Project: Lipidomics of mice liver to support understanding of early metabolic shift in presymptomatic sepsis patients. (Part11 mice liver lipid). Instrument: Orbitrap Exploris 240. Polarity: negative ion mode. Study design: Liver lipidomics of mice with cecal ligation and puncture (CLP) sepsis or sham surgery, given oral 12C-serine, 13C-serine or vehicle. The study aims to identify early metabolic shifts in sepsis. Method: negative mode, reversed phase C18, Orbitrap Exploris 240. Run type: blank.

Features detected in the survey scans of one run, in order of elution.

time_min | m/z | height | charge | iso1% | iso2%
0.07 | 504.805 | 2.7e4 | - | - | -
0.08 | 826.691 | 3.0e4 | - | - | -
0.09 | 649.805 | 2.7e4 | - | - | -
0.10 | 230.843 | 2.6e4 | - | - | -
0.13 | 654.747 | 2.6e4 | - | - | -
0.14 | 256.946 | 2.7e4 | - | - | -
0.17 | 752.749 | 3.6e4 | - | - | -
0.17 | 506.851 | 3.3e4 | - | - | -
0.19 | 696.731 | 2.7e4 | - | - | -
0.20 | 432.857 | 2.8e4 | - | - | -
0.21 | 462.818 | 2.6e4 | - | - | -
0.22 | 250.980 | 3.8e4 | - | - | -
0.22 | 582.803 | 3.5e4 | - | - | -
0.23 | 764.778 | 2.5e4 | - | - | -
0.28 | 264.874 | 2.5e4 | - | - | -
0.29 | 718.778 | 2.8e4 | - | - | -
0.29 | 571.851 | 2.5e4 | - | - | -
0.30 | 326.904 | 3.0e4 | - | - | -
0.30 | 203.868 | 2.8e4 | - | - | -
0.31 | 225.897 | 5.4e4 | - | - | -
0.31 | 624.788 | 2.5e4 | - | - | -
0.32 | 332.876 | 2.7e4 | - | - | -
0.33 | 838.711 | 3.5e4 | - | - | -
0.33 | 531.841 | 2.5e4 | - | - | -
0.36 | 722.733 | 3.2e4 | - | - | -
0.36 | 966.676 | 2.6e4 | - | - | -
0.37 | 324.882 | 2.7e4 | - | - | -
0.39 | 334.915 | 3.2e4 | - | - | -
0.40 | 504.804 | 3.3e4 | - | - | -
0.40 | 391.031 | 2.7e4 | - | - | -
0.40 | 746.798 | 2.6e4 | - | - | -
0.40 | 421.841 | 2.5e4 | - | - | -
0.41 | 814.785 | 2.4e4 | - | - | -
0.42 | 972.690 | 2.9e4 | - | - | -
0.46 | 780.755 | 2.5e4 | - | - | -
0.47 | 260.983 | 2.8e4 | - | - | -
0.47 | 487.884 | 2.7e4 | - | - | -
0.48 | 858.709 | 3.0e4 | - | - | -
0.48 | 232.988 | 2.8e4 | - | - | -
0.49 | 212.786 | 2.5e4 | - | - | -
0.49 | 348.928 | 2.5e4 | - | - | -
0.49 | 571.852 | 2.5e4 | - | - | -
0.50 | 557.816 | 2.7e4 | - | - | -
0.51 | 297.003 | 2.6e4 | - | - | -
0.52 | 492.108 | 5.1e4 | - | - | -
0.52 | 263.889 | 4.1e4 | - | - | -
0.52 | 365.884 | 3.4e4 | - | - | -
0.52 | 504.135 | 3.1e4 | - | - | -
0.52 | 696.733 | 2.9e4 | - | - | -
0.54 | 208.936 | 5.4e4 | - | - | -
0.54 | 494.106 | 5.4e4 | - | - | -
0.54 | 354.026 | 3.0e4 | - | - | -
0.54 | 227.493 | 2.8e4 | - | - | -
0.54 | 284.856 | 2.6e4 | - | - | -
0.56 | 395.908 | 4.5e4 | - | - | -
0.56 | 537.857 | 4.5e4 | - | - | -
0.56 | 568.833 | 3.9e4 | - | - | -
0.56 | 327.921 | 3.6e4 | - | - | -
0.56 | 299.919 | 2.9e4 | - | - | -
0.57 | 530.867 | 5.6e4 | - | - | -
0.57 | 574.849 | 5.4e4 | - | - | -
0.57 | 842.796 | 5.2e4 | - | - | -
0.57 | 265.951 | 5.1e4 | - | - | -
0.57 | 334.897 | 5.0e4 | - | - | -
0.57 | 370.886 | 4.9e4 | - | - | -
0.57 | 328.904 | 4.8e4 | - | - | -
0.57 | 430.927 | 4.4e4 | - | - | -
0.57 | 854.770 | 4.3e4 | - | - | -
0.57 | 673.831 | 4.3e4 | - | - | -
0.57 | 435.894 | 4.1e4 | - | - | -
0.57 | 462.879 | 4.0e4 | - | - | -
0.57 | 978.769 | 3.6e4 | - | - | -
0.57 | 438.874 | 3.2e4 | - | - | -
0.57 | 296.891 | 2.6e4 | - | - | -
0.58 | 770.797 | 5.2e4 | - | - | -
0.58 | 922.755 | 5.1e4 | - | - | -
0.58 | 718.793 | 5.1e4 | - | - | -
0.58 | 728.813 | 4.7e4 | - | - | -
0.58 | 838.785 | 4.5e4 | - | - | -
0.58 | 404.882 | 4.3e4 | - | - | -
0.58 | 397.889 | 3.7e4 | - | - | -
0.58 | 790.784 | 3.6e4 | - | - | -
0.58 | 463.896 | 3.4e4 | - | - | -
0.58 | 398.887 | 3.1e4 | - | - | -
0.58 | 394.853 | 3.1e4 | - | - | -
0.58 | 460.105 | 2.8e4 | - | - | -
0.59 | 786.778 | 5.2e4 | - | - | -
0.59 | 660.824 | 5.2e4 | - | - | -
0.59 | 560.885 | 5.0e4 | - | - | -
0.59 | 243.947 | 3.6e4 | - | - | -
0.59 | 796.798 | 3.2e4 | - | - | -
0.59 | 764.783 | 2.8e4 | - | - | -
0.59 | 758.831 | 2.7e4 | - | - | -
0.59 | 204.993 | 2.7e4 | - | - | -
0.60 | 634.823 | 5.5e4 | - | - | -
0.60 | 492.898 | 5.2e4 | - | - | -
0.60 | 225.008 | 3.5e4 | - | - | -
0.61 | 696.795 | 4.5e4 | - | - | -
0.61 | 218.844 | 3.7e4 | - | - | -
0.61 | 848.750 | 3.5e4 | - | - | -
